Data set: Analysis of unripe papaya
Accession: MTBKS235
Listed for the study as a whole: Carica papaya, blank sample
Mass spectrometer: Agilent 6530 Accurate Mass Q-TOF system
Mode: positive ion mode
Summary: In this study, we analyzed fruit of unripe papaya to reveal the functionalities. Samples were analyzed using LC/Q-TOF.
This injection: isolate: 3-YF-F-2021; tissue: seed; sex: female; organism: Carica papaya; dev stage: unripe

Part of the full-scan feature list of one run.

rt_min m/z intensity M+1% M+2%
31.43 405.300 1.3e3 - -
31.44 322.290 1.2e3 - -
31.45 419.312 1.9e3 - -
31.49 270.166 1.7e3 - -
31.49 449.326 1.2e3 - -
31.50 277.212 1.3e3 - -
31.51 453.325 1.5e3 - -
31.53 296.228 1.3e3 - -
31.53 240.128 1.1e3 - -
31.54 172.096 1.8e3 - -
31.54 399.248 1.9e3 - -
31.54 279.158 1.3e3 - -
31.55 270.170 1.3e3 - -
31.56 332.325 1.2e3 - -
31.57 358.363 2.3e3 34 -
31.57 405.296 1.1e3 - -
31.58 358.366 2.2e3 35 -
31.59 279.157 1.3e3 - -
31.59 151.034 1.5e3 - -
31.62 279.160 1.4e3 - -
31.62 304.299 1.2e3 - -
31.63 171.147 2.5e3 - -
31.65 299.184 1.9e3 - -
31.66 117.091 1.3e3 - -
31.67 130.050 1.2e3 - -
31.67 261.239 2.3e3 - -
31.68 270.168 1.5e3 - -
31.68 572.435 1.2e3 - -
31.68 304.298 1.1e3 - -
31.68 344.279 1.2e3 - -
31.70 453.321 1.1e3 - -
31.73 449.328 1.1e3 54 -
31.74 270.169 1.4e3 - -
31.74 344.277 1.2e3 - -
31.74 313.236 1.2e3 - -
31.75 330.262 3.3e3 - -
31.75 279.157 1.5e3 - -
31.77 310.200 1.3e3 - -
31.78 237.111 1.2e3 - -
31.78 279.161 1.3e3 - -
31.79 149.023 1.5e3 - -
31.79 427.311 1.4e3 - -
31.79 440.359 1.1e3 - -
31.80 228.194 2.2e3 - -
31.80 420.313 1.2e3 - -
31.82 151.036 1.2e3 - -
31.83 522.243 1.6e3 - -
31.83 313.234 1.2e3 - -
31.85 344.277 1.3e3 - -
31.88 172.097 1.8e3 - -
31.90 427.308 1.2e3 - -
31.90 261.236 1.3e3 - -
31.91 270.167 1.4e3 - -
31.91 172.100 1.3e3 - -
31.91 270.170 1.4e3 - -
31.93 279.159 1.8e3 - -
31.96 230.246 1.1e3 - -
31.97 129.054 1.4e3 - -
31.97 281.169 1.2e3 - -
31.98 260.191 2.6e3 - -
31.98 279.156 1.8e3 - -
31.98 453.319 1.1e3 - -
31.98 207.169 1.7e3 - -
31.99 290.230 1.9e3 - -
31.99 449.322 1.2e3 - -
32.00 185.115 2.1e3 - -
32.01 130.049 1.3e3 - -
32.01 240.129 1.2e3 - -
32.02 353.207 2.3e3 - -
32.02 149.023 1.6e3 - -
32.02 353.211 2.2e3 - -
32.02 416.277 1.3e3 - -
32.07 355.069 2.3e3 - -
32.07 374.097 1.2e3 - -
32.07 299.080 1.7e3 - -
32.07 281.049 1.6e3 - -
32.07 420.150 3.5e3 - -
32.07 391.107 2.9e3 - -
32.07 411.091 1.8e3 - -
32.07 427.067 1.4e3 - -
32.08 420.313 1.4e3 - -
32.08 366.137 1.1e3 - -
32.09 167.054 2.1e3 - -
32.09 421.152 1.4e3 - -
32.09 270.168 1.2e3 - -
32.09 298.081 2.7e3 - -
32.09 427.063 1.5e3 43 -
32.10 344.155 3.3e3 23 -
32.10 207.031 1.7e3 - -
32.10 401.204 1.4e3 - -
32.10 381.108 1.4e3 - -
32.10 149.040 2.4e3 - -
32.10 297.236 1.2e3 - -
32.10 449.328 1.2e3 - -
32.11 59.057 1.7e3 - -
32.12 427.310 1.1e3 32 -
32.12 164.078 2.9e3 - -
32.14 112.087 1.2e3 - -
32.15 361.186 1.1e3 - -
32.15 149.029 1.4e3 - -
